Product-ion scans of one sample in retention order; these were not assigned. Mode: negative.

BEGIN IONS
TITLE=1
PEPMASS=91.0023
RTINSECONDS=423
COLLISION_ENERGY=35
87.7190 100
87.7159 70
70.6008 35
64.3955 34
69.2272 30
57.7621 29
65.9531 29
59.2203 28
END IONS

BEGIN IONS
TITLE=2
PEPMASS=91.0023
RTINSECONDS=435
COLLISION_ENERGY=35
87.7145 100
70.5577 52
84.7521 52
83.5734 51
51.7038 49
54.9647 49
51.4118 48
51.3395 48
62.0552 48
63.1222 47
77.5448 46
58.5295 45
70.4557 44
68.8657 41
END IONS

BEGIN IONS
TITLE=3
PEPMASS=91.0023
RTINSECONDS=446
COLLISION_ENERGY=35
70.6136 100
57.5891 99
87.7138 96
62.1387 88
75.0418 79
70.4348 79
55.0953 66
END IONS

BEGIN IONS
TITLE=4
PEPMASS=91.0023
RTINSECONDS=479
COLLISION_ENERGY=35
81.0592 100
61.9269 90
56.0431 78
54.9247 77
55.0744 70
72.0708 67
END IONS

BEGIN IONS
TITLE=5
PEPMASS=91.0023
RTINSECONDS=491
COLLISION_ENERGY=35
81.0555 100
81.0300 88
63.9462 80
79.0512 76
69.9636 74
62.0579 72
62.0002 71
68.0985 70
END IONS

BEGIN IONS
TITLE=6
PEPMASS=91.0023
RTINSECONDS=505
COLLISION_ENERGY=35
87.7210 100
60.9809 66
68.6446 57
63.1149 55
62.0008 52
72.3633 50
60.1036 49
75.5156 47
60.0276 45
END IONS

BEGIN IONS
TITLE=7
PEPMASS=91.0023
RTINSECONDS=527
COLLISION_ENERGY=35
87.7180 100
87.7124 69
87.7150 66
55.3138 51
72.6823 50
87.7601 49
64.7043 43
70.2623 42
71.8124 41
78.8416 39
END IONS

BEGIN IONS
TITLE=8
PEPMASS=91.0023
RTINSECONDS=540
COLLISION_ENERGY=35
87.7219 100
87.7161 48
81.0823 45
84.9499 45
83.1437 42
70.5754 41
70.6632 39
61.6790 38
65.2050 38
75.6366 38
69.1953 38
72.5670 38
50.6630 37
70.1105 36
END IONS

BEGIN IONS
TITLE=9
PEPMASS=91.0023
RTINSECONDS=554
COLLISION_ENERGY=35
87.7177 100
87.7148 88
87.7205 57
53.4251 54
81.2660 46
62.0261 43
62.0211 40
50.3388 40
55.0219 39
END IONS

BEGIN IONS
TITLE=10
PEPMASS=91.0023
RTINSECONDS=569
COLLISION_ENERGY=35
87.7173 100
87.7147 99
70.7500 74
87.7195 62
62.0908 61
54.9233 49
52.2474 43
END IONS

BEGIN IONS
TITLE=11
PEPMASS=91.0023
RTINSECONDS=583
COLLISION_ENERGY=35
87.7195 100
82.9583 51
80.8620 50
70.4210 48
70.4668 45
61.9721 44
70.6327 43
67.1905 43
70.5920 42
60.1726 39
78.3724 39
70.8288 39
57.6846 38
51.1419 36
50.9434 36
END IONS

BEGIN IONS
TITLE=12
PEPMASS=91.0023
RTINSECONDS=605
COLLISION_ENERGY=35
89.0800 100
61.9476 98
81.0536 96
70.1025 88
END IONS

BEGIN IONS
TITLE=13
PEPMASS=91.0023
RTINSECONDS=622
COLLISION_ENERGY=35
87.7170 100
87.7141 73
62.0622 56
70.8292 46
56.9912 45
63.0993 45
72.9353 44
59.6310 44
54.4418 42
62.1644 42
END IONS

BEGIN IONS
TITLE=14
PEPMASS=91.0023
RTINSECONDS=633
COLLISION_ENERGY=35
65.9649 100
77.9315 96
61.0007 93
51.0261 76
END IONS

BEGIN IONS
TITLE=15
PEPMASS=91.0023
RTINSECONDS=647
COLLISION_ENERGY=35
87.7169 100
80.4415 60
62.1975 50
62.0526 49
53.4171 48
52.5752 45
54.2399 41
END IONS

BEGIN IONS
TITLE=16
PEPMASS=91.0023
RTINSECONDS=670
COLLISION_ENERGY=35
87.7176 100
87.7131 81
87.7103 61
70.9222 56
70.4370 54
70.6934 52
68.1467 51
65.9930 51
54.8490 51
69.7201 49
57.1971 47
56.9296 47
END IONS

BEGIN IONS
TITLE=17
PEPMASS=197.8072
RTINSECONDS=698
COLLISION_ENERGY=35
162.8381 100
197.8071 69
160.8410 36
END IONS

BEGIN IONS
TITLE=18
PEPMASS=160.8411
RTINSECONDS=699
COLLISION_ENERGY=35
160.8412 100
91.8768 24
93.9829 24
124.9918 22
93.9206 20
110.0961 20
END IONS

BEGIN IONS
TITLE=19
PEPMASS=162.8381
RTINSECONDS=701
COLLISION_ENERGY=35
162.8382 100
118.9914 77
158.8413 32
91.9095 31
86.0945 28
81.0092 26
62.0631 25
86.9725 25
END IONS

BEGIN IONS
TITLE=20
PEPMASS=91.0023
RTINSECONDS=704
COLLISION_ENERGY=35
87.7212 100
81.1716 61
81.0888 60
87.7172 58
76.8203 57
73.1935 54
69.1108 52
53.0253 52
70.4742 51
72.3417 50
51.1427 50
57.9725 49
57.1101 48
END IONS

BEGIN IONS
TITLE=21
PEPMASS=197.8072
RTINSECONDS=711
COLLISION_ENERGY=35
162.8381 100
197.8072 62
160.8411 35
END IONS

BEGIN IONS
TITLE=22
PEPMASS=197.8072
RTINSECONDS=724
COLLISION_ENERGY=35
162.8381 100
197.8072 69
160.8411 37
163.8387 2
END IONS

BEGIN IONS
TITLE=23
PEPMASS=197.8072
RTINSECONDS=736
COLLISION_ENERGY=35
162.8381 100
197.8072 72
160.8411 39
163.8384 3
END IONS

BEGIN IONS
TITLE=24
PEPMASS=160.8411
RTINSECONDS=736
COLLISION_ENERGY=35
160.8412 100
91.8760 27
95.0056 19
54.9701 17
91.0827 16
62.0565 14
END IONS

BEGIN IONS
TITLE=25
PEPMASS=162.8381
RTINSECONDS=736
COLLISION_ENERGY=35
118.9914 100
162.8383 68
159.1962 19
158.8428 19
125.1458 18
91.8771 17
81.0646 16
61.9445 14
114.0296 14
81.0017 13
73.9657 13
58.0243 13
52.0574 11
END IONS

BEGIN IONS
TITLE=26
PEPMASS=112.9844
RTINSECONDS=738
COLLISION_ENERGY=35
68.9944 100
112.9844 5
END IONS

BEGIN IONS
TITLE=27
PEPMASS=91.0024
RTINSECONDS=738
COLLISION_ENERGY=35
87.7186 100
87.7162 97
54.9737 54
83.2877 52
80.9913 48
81.1484 46
76.7032 43
50.0021 42
END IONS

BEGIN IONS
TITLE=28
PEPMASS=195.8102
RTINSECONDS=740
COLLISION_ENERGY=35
160.8411 100
195.8102 49
END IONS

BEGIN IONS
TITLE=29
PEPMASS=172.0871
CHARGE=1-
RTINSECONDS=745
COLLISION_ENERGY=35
172.0871 100
156.0557 52
157.0592 4
80.9459 1
94.0277 1
94.0470 1
68.0089 1
73.8867 1
50.9157 1
78.0742 1
END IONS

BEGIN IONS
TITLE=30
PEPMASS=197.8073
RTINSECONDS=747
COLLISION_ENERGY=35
162.8381 100
197.8072 65
160.8411 36
163.8385 3
END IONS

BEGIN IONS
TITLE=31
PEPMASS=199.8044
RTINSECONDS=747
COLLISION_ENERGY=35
199.8043 100
162.8381 90
164.8352 81
156.0553 3
91.8756 3
124.0880 2
158.8156 2
196.0362 2
END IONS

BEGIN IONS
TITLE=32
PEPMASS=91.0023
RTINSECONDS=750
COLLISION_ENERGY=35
87.7214 100
87.7171 85
56.0294 71
81.1846 64
63.3962 62
70.5277 57
66.4178 57
64.5841 56
72.3323 55
70.6015 52
65.5929 51
73.6637 50
71.1638 48
END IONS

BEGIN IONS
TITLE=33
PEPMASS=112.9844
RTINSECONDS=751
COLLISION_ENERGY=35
68.9944 100
112.9842 8
81.0381 4
76.0181 4
80.9972 3
73.0044 3
62.9410 3
END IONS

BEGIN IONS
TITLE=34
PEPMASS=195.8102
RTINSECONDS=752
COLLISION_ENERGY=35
160.8411 100
195.8103 45
158.8457 2
END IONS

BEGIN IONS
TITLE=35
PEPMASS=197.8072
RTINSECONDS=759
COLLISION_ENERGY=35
162.8381 100
197.8072 73
160.8411 36
END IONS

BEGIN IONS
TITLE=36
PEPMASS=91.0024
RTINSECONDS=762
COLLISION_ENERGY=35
87.7190 100
87.7213 98
56.6531 57
80.8225 54
66.3370 53
63.9803 52
END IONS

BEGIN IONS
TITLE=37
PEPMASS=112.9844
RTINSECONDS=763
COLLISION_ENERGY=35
68.9944 100
112.9842 7
END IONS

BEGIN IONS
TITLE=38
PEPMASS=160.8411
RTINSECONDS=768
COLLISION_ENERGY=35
160.8411 100
91.8760 56
147.1791 35
66.9945 30
54.9623 28
END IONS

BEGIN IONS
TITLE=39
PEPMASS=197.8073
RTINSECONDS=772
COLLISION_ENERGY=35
162.8381 100
197.8072 74
160.8411 38
END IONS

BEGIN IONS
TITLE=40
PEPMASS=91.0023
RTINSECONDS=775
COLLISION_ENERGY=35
87.7201 100
87.7153 89
74.0357 46
55.4627 46
65.0417 45
51.0766 41
52.8121 40
END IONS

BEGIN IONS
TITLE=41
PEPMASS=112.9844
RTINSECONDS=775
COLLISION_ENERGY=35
68.9944 100
112.9842 6
91.8759 5
109.0317 2
60.9081 2
61.0074 2
END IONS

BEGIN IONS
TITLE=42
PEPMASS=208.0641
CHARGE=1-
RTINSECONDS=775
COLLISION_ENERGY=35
172.0871 100
156.0558 13
173.0904 8
END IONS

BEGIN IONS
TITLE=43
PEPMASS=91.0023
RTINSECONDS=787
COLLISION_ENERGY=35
87.7104 100
87.7184 83
87.7146 75
82.5038 56
65.6285 55
72.5540 55
69.6829 52
74.5662 52
79.2653 50
54.9786 49
51.4017 49
80.2683 49
52.8263 48
55.5789 47
END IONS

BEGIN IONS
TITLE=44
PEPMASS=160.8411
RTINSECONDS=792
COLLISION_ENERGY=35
160.8410 100
158.8187 24
55.0685 19
120.9194 19
61.9593 19
158.8251 18
94.0315 18
158.9947 18
61.9608 18
112.8850 17
54.9818 15
55.0599 14
END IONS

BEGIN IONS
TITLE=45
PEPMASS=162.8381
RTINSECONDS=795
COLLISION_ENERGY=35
162.8381 100
158.9950 2
91.8768 2
114.9489 2
85.0542 1
61.9380 1
101.1120 1
118.9910 1
94.0382 1
115.8413 1
94.9088 1
51.0577 1
END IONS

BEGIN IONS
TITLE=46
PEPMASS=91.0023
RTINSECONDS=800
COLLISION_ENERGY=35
87.7196 100
87.7147 64
66.9579 56
58.7095 51
62.0596 50
61.8169 48
58.5355 47
57.9393 46
51.3353 44
END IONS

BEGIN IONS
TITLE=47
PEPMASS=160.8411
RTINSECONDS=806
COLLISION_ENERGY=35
160.8411 100
91.8752 7
118.1337 4
158.9638 4
93.9810 3
54.9703 3
END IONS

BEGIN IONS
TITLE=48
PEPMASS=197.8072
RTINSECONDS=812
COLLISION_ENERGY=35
162.8381 100
197.8073 79
160.8411 41
91.8763 6
81.0744 5
158.8321 5
62.0164 4
54.9752 4
70.0736 4
163.8381 4
107.9585 4
62.0186 4
78.0438 3
END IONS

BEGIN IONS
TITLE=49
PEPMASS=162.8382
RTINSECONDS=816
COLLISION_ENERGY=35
162.8379 100
158.8046 25
55.0346 21
158.8752 21
116.9759 20
61.9964 19
71.0600 18
END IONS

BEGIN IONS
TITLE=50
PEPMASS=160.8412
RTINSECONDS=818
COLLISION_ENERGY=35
160.8411 100
91.8756 1
94.0021 1
111.8937 1
135.8890 1
55.0599 1
54.9802 1
54.9187 1
END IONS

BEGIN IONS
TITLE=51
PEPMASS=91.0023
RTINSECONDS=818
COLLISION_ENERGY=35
87.7197 100
87.7171 95
66.1068 45
72.6479 43
89.1790 41
58.1273 41
57.9204 40
52.9419 33
END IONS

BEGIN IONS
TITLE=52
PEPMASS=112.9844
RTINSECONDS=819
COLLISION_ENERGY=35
68.9944 100
112.9842 7
80.9947 4
94.0537 4
105.9702 3
END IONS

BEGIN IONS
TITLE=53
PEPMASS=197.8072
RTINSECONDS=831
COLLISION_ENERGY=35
162.8382 100
197.8072 79
160.8411 39
END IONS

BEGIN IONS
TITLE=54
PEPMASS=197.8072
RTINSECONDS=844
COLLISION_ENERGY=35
162.8382 100
197.8073 87
160.8411 40
163.8385 2
END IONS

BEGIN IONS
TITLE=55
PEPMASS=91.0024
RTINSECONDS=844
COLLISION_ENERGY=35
87.7171 100
81.6523 80
54.9777 73
75.6987 73
62.1150 61
78.6707 57
END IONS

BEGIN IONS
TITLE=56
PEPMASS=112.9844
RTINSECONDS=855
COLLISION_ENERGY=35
68.9944 100
112.9842 7
END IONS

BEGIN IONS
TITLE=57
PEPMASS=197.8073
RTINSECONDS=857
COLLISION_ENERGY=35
162.8382 100
197.8072 61
160.8411 35
163.8386 2
END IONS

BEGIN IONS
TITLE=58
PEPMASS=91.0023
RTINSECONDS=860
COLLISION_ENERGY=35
87.7222 100
87.7197 72
87.7161 60
81.0712 58
81.0299 56
81.2244 50
70.6047 49
55.9352 46
END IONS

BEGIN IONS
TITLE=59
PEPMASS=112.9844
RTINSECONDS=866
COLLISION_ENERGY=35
68.9944 100
112.9844 4
94.0702 2
END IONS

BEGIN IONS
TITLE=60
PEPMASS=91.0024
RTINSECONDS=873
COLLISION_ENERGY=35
87.7242 100
51.4367 36
87.7185 36
81.0798 36
81.0566 34
63.9044 33
51.4381 28
51.3297 28
79.8575 27
54.8451 27
63.6318 27
END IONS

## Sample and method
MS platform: Thermo Q Exactive Orbitrap
Run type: pooled QC
This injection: material: Eye tissue; chromatography: HILIC; Thermo Accucore Amide HILIC (150 x 2.1mm, 2.6um)
Project: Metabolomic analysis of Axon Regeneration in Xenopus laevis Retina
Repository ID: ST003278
